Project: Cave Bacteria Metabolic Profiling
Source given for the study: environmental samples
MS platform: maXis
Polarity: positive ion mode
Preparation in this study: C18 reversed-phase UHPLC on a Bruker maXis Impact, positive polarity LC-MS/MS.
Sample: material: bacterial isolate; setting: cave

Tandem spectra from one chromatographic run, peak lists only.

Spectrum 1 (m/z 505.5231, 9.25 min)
strong (>30%): 270.3174
medium (5-30%): 200.2392 271.3178
weak (<5%): 186.2225 272.3288 503.3097

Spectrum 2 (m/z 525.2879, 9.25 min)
strong (>30%): 525.2932
medium (5-30%): 96.0517 130.1563 188.0116 200.2407 232.9061 253.1565 254.9234 259.9292 270.9647 274.9285 276.9274 369.0576 369.8064 424.1191 460.1486 482.3220 497.8907

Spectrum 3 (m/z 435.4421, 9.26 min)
strong (>30%): 200.2382
medium (5-30%): 201.2411 270.3141 271.3184
weak (<5%): 149.0227

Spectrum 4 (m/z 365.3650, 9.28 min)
strong (>30%): 200.2376
medium (5-30%): 116.1426 183.1844 201.2423
weak (<5%): 125.0637 166.8519 202.2460 270.3071

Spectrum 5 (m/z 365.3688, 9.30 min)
strong (>30%): 200.2379
medium (5-30%): 201.2415
weak (<5%): 116.1444

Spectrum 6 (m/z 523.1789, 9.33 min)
strong (>30%): 89.0613 200.2403 222.9711 232.9252 254.9207 269.9397 274.9434 300.9492 307.1169 309.0254 331.9927 343.0170 403.0923 405.1071 408.1033 520.4821 521.0310 521.3305

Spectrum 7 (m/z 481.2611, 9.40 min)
strong (>30%): 481.2619
medium (5-30%): 105.0774 107.0506 107.0918 133.0821 153.0482 200.2409 227.0675 242.2903 243.2846 270.3231 347.1148 352.1175 353.0693 365.8635 381.3386 437.2688 452.7834

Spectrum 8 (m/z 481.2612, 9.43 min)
strong (>30%): 481.2638
medium (5-30%): 129.9928 182.0601 190.1213 197.0880 200.2367 242.2770 242.3035 243.2870 247.0388 270.2056 272.9622 287.1434 323.0422 391.8088 457.3591 479.2475 479.3228

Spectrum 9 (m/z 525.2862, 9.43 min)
strong (>30%): 525.2889
medium (5-30%): 96.0925 97.1025 130.1573 134.0996 183.9802 240.9378 251.8484 260.9639 262.9683 285.1528 328.0921 381.0633 396.9088 425.0972 471.2792 477.8090 477.8568

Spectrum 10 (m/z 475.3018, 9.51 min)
strong (>30%): 200.2388
medium (5-30%): 89.0615 98.9795 136.8788 158.1840 192.0782 201.2438 242.2870 251.0471 270.3136 307.1118 361.1837 363.1728 364.1748 365.1845 397.3373 410.0657 473.3071

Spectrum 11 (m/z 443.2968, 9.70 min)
strong (>30%): 443.2995
medium (5-30%): 101.0735 102.0912 121.1008 131.1671 148.1188 172.2116 195.0672 200.2375 201.2341 213.0482 225.0622 230.2054 271.0950 333.8055 342.2842 402.2330 441.3186

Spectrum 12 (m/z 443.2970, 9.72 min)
strong (>30%): 200.2357 443.2932
medium (5-30%): 130.1568 142.0876 163.1139 172.2195 201.2406 202.2429 212.0659 221.0013 221.1934 245.9621 315.1913 327.2250 329.1515 343.6574 359.0370 371.2751

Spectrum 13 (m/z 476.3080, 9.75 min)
strong (>30%): 200.2377 201.2401
medium (5-30%): 130.1568 242.2845 243.2888 251.0477 252.0545 270.3125 307.1086 308.1097 363.1732 364.1744 365.1773 473.3107 474.3118
weak (<5%): 107.0938 172.9113 398.3221

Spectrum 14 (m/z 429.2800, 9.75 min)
strong (>30%): 429.2797
medium (5-30%): 118.0835 119.0858 165.0847 165.1127 175.1086 189.0154 201.2439 204.0636 207.0188 218.0177 221.2346 237.1329 255.0665 355.2613 370.6659 402.2885 427.3532

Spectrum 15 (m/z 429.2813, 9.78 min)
strong (>30%): 429.2791
medium (5-30%): 119.0827 147.0801 159.1297 165.0930 177.1027 200.2362 201.2555 207.1331 226.1486 239.0866 289.9150 324.3217 371.2476 383.1804 389.0157 427.3331 427.3922

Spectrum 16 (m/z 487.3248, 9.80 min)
strong (>30%): 200.2400 487.3242
medium (5-30%): 117.0213 126.0884 130.1594 139.1859 166.0902 254.2645 256.3019 299.1880 317.0719 317.2100 328.0565 392.1477 420.1043 443.7403 472.2425 485.3639

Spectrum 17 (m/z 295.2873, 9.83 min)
strong (>30%): 130.1594 186.2230
medium (5-30%): 102.0915 184.2031 200.2395 214.2481
weak (<5%): 69.0571 102.1283 111.8482 116.1462 130.0656 131.1658 148.9865 201.2446 202.2453 237.0755 242.2947 254.1411

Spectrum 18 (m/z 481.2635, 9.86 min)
strong (>30%): 200.2384 481.2621
medium (5-30%): 125.1126 129.1558 134.0584 180.1477 184.8955 198.0662 241.9357 242.2838 244.2211 280.9561 308.8226 322.2357 327.3800 365.3017 421.3723 437.3236

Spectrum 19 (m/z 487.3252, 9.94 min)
strong (>30%): 487.3224
medium (5-30%): 130.1653 141.0211 144.1732 164.9828 200.2370 207.1107 209.0921 256.2955 329.1230 343.8235 369.8252 386.1131 386.8555 397.1389 408.7780 432.2794 441.2440

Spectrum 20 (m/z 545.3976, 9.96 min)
strong (>30%): 200.2379
medium (5-30%): 201.2406 242.2896 270.3157 271.3191
weak (<5%): 97.0243 213.9780 225.0969 247.8051 364.9485 393.2861 543.2988 545.3978

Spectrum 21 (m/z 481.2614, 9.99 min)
strong (>30%): 242.2843 481.2610
medium (5-30%): 98.9858 124.0899 130.1614 133.0958 149.0747 200.2330 201.2477 202.2476 243.2873 244.2163 264.2010 268.9229 285.9152 350.9586 354.7971 401.9699

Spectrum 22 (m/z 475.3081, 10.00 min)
strong (>30%): 200.2373 473.3102
medium (5-30%): 130.1622 133.0891 201.2419 242.2867 251.0494 270.3149 307.1120 308.1028 363.1698 364.1695
weak (<5%): 130.9443 131.0717 143.9586 206.8620 233.0768 363.2174

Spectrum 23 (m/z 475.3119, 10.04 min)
strong (>30%): 200.2380 473.3090
medium (5-30%): 116.1466 130.1615 201.2421 242.2834 251.0488 307.1085 308.1143 363.1701
weak (<5%): 133.0878 200.1221 243.2920 252.0522 271.3265 448.9268

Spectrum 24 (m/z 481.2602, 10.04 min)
strong (>30%): 481.2620
medium (5-30%): 98.9839 125.1127 130.1585 165.0927 186.2115 190.9007 200.2384 242.2829 243.2915 245.1029 255.2386 266.1858 314.3172 321.2446 326.3164 345.1076 462.4111

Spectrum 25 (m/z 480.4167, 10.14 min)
strong (>30%): 98.9848
medium (5-30%): 200.2365 201.2436 242.2832 243.2877 270.3139
weak (<5%): 77.0216 98.0825 113.1346 123.1262 133.0866 135.1192 191.0436 203.1848 216.8927 227.0500 463.4332

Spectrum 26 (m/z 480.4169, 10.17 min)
strong (>30%): 98.9851
medium (5-30%): 54.9625 89.0626 100.9918 116.9987 119.8553 130.1572 133.1165 184.2098 190.1765 190.8981 200.2398 201.2478 239.0937 242.2869 243.2864 270.3165 288.2162

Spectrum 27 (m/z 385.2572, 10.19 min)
strong (>30%): 385.2580
medium (5-30%): 123.0964 130.1610 131.9680 155.0127 181.0885 187.1055 200.2295 201.2552 223.1081 227.0835 227.1704 252.0481 253.1380 310.8142 325.1691 329.2826 358.2704

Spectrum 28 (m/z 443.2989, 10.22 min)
strong (>30%): 200.2379 443.2982
medium (5-30%): 130.1646 136.0757 151.0149 162.1339 172.2231 266.0669 289.1189 301.1592 327.9211 372.0627 391.2407 396.0521 399.2549 425.9156 441.2228 441.3637

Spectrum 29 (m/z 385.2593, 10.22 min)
strong (>30%): 385.2556
medium (5-30%): 98.9886 102.0918 133.0780 135.1082 146.9125 149.0962 191.1735 197.1171 199.0514 200.2396 291.2386 299.2787 302.8034 310.1528 339.2516 383.2338 383.4050

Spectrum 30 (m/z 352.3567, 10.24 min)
strong (>30%): 352.3571
medium (5-30%): 82.0881 86.0957 109.0717 142.0120 166.0647 186.2197 188.1670 190.1231 191.1123 200.2417 236.0879 252.9162 256.3036 285.0460 322.1859 350.0996 350.1862

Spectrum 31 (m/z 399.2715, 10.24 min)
strong (>30%): 399.2729
medium (5-30%): 107.0468 116.1543 130.1582 165.0519 169.0572 181.9505 194.9982 200.2335 202.0276 217.0274 228.2647 230.2089 251.9371 255.1053 335.4060 343.2185 384.1991

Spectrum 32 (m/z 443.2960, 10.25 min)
strong (>30%): 200.2391 443.2961
medium (5-30%): 97.0674 102.0935 109.9913 130.1620 199.0719 201.2437 202.2396 227.1100 277.0055 279.2929 322.3144 328.1575 334.8093 393.3810 397.1590 441.3195

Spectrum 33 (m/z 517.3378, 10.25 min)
strong (>30%): 242.2888 270.3157 517.3349
medium (5-30%): 98.9863 119.9575 143.0443 174.9881 186.2197 190.8980 192.0065 200.2403 201.2366 202.2565 251.0435 269.0311 315.8804 362.4127 463.0355

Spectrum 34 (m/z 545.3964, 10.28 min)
strong (>30%): 200.2373 270.3137
medium (5-30%): 201.2415 271.3190
weak (<5%): 242.2808

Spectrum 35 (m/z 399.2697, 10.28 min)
strong (>30%): 399.2720
medium (5-30%): 80.9482 96.0787 113.9090 128.1386 130.1580 150.0505 152.8735 169.0979 176.0119 184.0769 200.2404 201.0236 201.2450 268.1017 310.1505 340.1247 380.3146

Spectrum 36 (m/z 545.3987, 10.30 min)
strong (>30%): 200.2382 270.3149
medium (5-30%): 201.2412 271.3206
weak (<5%): 242.2880

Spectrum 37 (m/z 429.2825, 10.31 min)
strong (>30%): 429.2814
medium (5-30%): 124.0675 130.1538 153.9473 161.1852 171.1152 189.0921 190.8950 191.1488 200.2341 260.1297 311.2057 337.2682 338.1303 383.3484 410.4109 427.3009 427.4037

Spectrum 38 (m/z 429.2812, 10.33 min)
strong (>30%): 429.2811
medium (5-30%): 102.0892 114.0556 130.1538 135.1236 146.1033 177.1162 200.2378 270.3182 340.0959 346.3636 362.2720 383.2666 384.2946 388.2874 412.9275 427.2779 427.3318

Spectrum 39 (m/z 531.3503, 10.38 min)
strong (>30%): 200.2390 270.3163 298.3472 531.3492
medium (5-30%): 184.2069 186.2238 201.2420 201.8608 209.0979 228.2645 253.1626 256.2968 269.1156 271.3197 299.3426 299.3667 350.2816 485.3393

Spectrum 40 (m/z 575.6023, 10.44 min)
strong (>30%): 270.3169
medium (5-30%): 200.2374 228.2653 271.3182 298.3546
weak (<5%): 102.1339 108.1109 128.1417 144.1745 158.1968 168.9931 171.1212 183.1542 210.0598 267.1344 287.8155 490.9440 495.9335

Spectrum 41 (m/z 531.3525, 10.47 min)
strong (>30%): 200.2400 270.3152 298.3491 531.3481
medium (5-30%): 144.9218 186.2238 187.2334 201.0208 231.1454 256.2999 269.9683 271.3198 287.1009 299.3510 302.0495 362.3040 399.8186 529.4058

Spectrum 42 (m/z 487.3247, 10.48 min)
strong (>30%): 200.2404 487.3224
medium (5-30%): 137.0718 144.1752 187.0263 190.9915 201.2457 235.0659 248.2531 256.2998 270.3181 320.9492 345.1927 362.9050 385.2508 388.9348 441.3110 485.3716

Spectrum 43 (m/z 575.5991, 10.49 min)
strong (>30%): 270.3167
medium (5-30%): 200.2393 228.2669 271.3193 298.3535
weak (<5%): 186.2207 187.2275 341.2083

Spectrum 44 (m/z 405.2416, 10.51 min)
strong (>30%): 130.1602 200.2392
medium (5-30%): 76.0478 119.8922 131.1631 144.1805 172.2083 173.1130 201.2382 221.0193 242.2824 243.2904 259.9955 270.3151 271.3181 319.1851 349.1778 391.8487

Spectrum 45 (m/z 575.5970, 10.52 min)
strong (>30%): 270.3162
medium (5-30%): 130.1646 144.1703 186.2222 200.2367 228.2724 229.2755 271.3193
weak (<5%): 86.1110 151.9121 157.1405 171.8026 175.1853 223.1997 242.2841 257.2974 272.3240 346.8860

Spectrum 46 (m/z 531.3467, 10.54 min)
strong (>30%): 200.2387 270.3157 298.3473 531.3491
medium (5-30%): 101.0694 186.2256 201.2400 228.2688 235.1626 242.2846 256.2998 257.3009 271.3225 289.1406 299.3496 340.1688 387.1245 390.2242

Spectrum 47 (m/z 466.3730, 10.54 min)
strong (>30%): 200.2378 201.2410 228.2690
medium (5-30%): 47.9880 130.1595 148.9762 186.2106 212.0598 223.0150 229.2755 250.1160 271.3074 272.3169 292.8637 301.0558 305.2379 325.2104 356.3410

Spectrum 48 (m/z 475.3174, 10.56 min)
strong (>30%): 200.2375
medium (5-30%): 130.1608 201.2402 242.2842 270.3166 473.3074
weak (<5%): 116.1463

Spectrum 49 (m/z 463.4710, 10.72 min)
strong (>30%): 200.2373 228.2695
medium (5-30%): 116.1432 186.2227 201.2421 229.2735 243.0377 256.2971 270.3136 271.3190 298.3465
weak (<5%): 123.0314 163.0025 172.1154 182.2106 249.1996 381.0290 443.3720

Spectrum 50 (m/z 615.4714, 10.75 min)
strong (>30%): 270.3163
medium (5-30%): 200.2383 271.3199
weak (<5%): 269.2175 270.1609 272.3233 322.1973

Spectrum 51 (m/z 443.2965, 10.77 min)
strong (>30%): 200.2366 443.2945
medium (5-30%): 102.0912 117.1415 183.0403 184.8627 187.0040 201.2411 202.1062 209.0285 229.1570 258.9319 267.2207 277.9550 289.2252 307.0918 318.3645 441.0637

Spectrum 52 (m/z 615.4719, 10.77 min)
strong (>30%): 270.3141
medium (5-30%): 200.2395 271.3173
weak (<5%): 90.0411 201.2388 272.3183 613.3411

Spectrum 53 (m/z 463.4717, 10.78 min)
strong (>30%): 200.2385 228.2686 270.3174
medium (5-30%): 167.0211 201.2417 202.2494 229.2696 271.3205 298.3458
weak (<5%): 74.9801 116.1450 117.1515 143.8343 186.2253 212.2278 261.1179 299.3522 461.2675

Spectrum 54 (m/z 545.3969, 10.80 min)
strong (>30%): 200.2379
medium (5-30%): 201.2411 270.3150
weak (<5%): 271.3193

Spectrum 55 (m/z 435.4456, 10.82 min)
strong (>30%): 200.2396
medium (5-30%): 201.2423 270.3177
weak (<5%): 271.3211

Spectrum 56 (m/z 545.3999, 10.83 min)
strong (>30%): 200.2396
medium (5-30%): 201.2420 270.3167
weak (<5%): 271.3183

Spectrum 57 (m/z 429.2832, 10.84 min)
strong (>30%): 429.2840
medium (5-30%): 114.1284 116.1483 149.0938 181.0996 199.1120 200.2385 202.9704 209.9477 211.0349 270.3134 275.8169 284.2590 290.0154 314.1953 371.2312 427.2171 427.3412

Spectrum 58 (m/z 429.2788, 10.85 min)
strong (>30%): 429.2825
medium (5-30%): 130.1584 144.1709 157.1005 174.9958 186.2249 200.2374 201.2469 204.0327 204.0724 215.0522 228.2585 270.3071 292.2897 313.2219 315.0222 322.1356 381.7158

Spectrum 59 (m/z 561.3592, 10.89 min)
strong (>30%): 256.3014 270.3178 561.3604
medium (5-30%): 58.9783 116.1414 125.1482 130.1562 158.0963 200.2375 201.2520 228.2646 256.9403 271.3146 278.9739 299.3737 326.3698 326.7509 517.1903

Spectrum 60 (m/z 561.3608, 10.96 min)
strong (>30%): 200.2387 256.3040 270.3160 561.3615
medium (5-30%): 130.1563 186.2337 200.1589 211.0342 214.2255 237.0113 241.1081 257.3050 271.3081 272.3158 298.3457 310.6912 335.1223 414.9061

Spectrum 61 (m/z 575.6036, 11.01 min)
strong (>30%): 270.3192
medium (5-30%): 200.2422 228.2684 271.3245
weak (<5%): 130.1624 229.2785 257.3069 298.1715 298.3522 529.3830

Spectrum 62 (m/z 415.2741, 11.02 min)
strong (>30%): 200.2406 415.2716
medium (5-30%): 105.0074 130.1618 141.1103 143.0341 144.1823 157.0129 201.2494 210.8923 214.1814 245.2366 246.9860 288.9591 299.1894 301.1859 348.1503 350.3234

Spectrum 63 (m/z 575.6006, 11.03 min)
strong (>30%): 270.3172
medium (5-30%): 200.2367 228.2702 229.2750 271.3203
weak (<5%): 130.1612 186.2186 272.3287 298.3388

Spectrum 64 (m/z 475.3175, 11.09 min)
strong (>30%): 200.2380
medium (5-30%): 201.2413 242.2848 473.3076
weak (<5%): 130.1591

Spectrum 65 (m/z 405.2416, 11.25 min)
strong (>30%): 130.1603
medium (5-30%): 93.0692 102.0934 120.9370 128.1660 131.1654 172.2082 200.2386 201.2375 242.2823 270.3187 335.2166 359.1617
weak (<5%): 115.9679 125.0593 173.2058 198.1390 243.2895

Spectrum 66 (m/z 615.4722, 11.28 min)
strong (>30%): 270.3154
medium (5-30%): 200.2359 271.3216
weak (<5%): 272.3287

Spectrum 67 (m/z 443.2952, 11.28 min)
strong (>30%): 200.2366 443.2936
medium (5-30%): 102.1274 173.2095 186.2247 201.2401 203.2460 209.0487 236.1179 255.0571 262.8875 398.8038
weak (<5%): 97.0809 108.0009 135.9080 222.0070 392.4108 441.2182

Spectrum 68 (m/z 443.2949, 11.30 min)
strong (>30%): 200.2373 443.2968
medium (5-30%): 133.0311 133.0884 159.1171 182.1697 201.2434 202.2415 210.1591 236.0472 237.1755 274.1335 276.9778 334.2080 397.2921 398.0373 399.2954 415.1754

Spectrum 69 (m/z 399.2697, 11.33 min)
strong (>30%): 399.2688
medium (5-30%): 121.9615 128.1428 140.0965 141.0014 141.1644 145.1743 177.0678 200.2360 200.9964 201.2571 221.0712 230.2799 239.0368 239.1136 290.0158 347.1469 392.4133

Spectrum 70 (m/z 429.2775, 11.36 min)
strong (>30%): 429.2766
medium (5-30%): 102.1248 116.1383 130.1606 144.0124 145.1788 161.0605 186.2236 200.2349 201.2371 214.0665 229.0474 231.2367 270.3167 324.3205 383.1242 385.0096 426.2881

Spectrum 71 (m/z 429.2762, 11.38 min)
strong (>30%): 200.2367 429.2791
medium (5-30%): 116.1403 130.1618 189.1371 191.0033 201.2417 202.2460 203.0242 209.0414 209.0931 211.0262 216.1477 242.2776 244.0529 245.0849 270.2994 427.3321

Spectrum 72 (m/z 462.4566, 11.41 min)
strong (>30%): 200.2357 228.2659
medium (5-30%): 116.1398 201.2396 270.3138 298.3453
weak (<5%): 271.3164 460.3015

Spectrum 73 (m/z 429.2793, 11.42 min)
strong (>30%): 429.2753
medium (5-30%): 56.9722 107.0805 135.0691 151.0688 152.0010 157.0291 167.0787 170.0595 200.2358 201.0319 289.2834 307.1204 324.3228 366.1986 383.2697 385.3280 427.1446

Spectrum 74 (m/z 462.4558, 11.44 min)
strong (>30%): 200.2354
medium (5-30%): 201.2391 228.2665 270.3140
weak (<5%): 116.1408 271.3222 460.2885
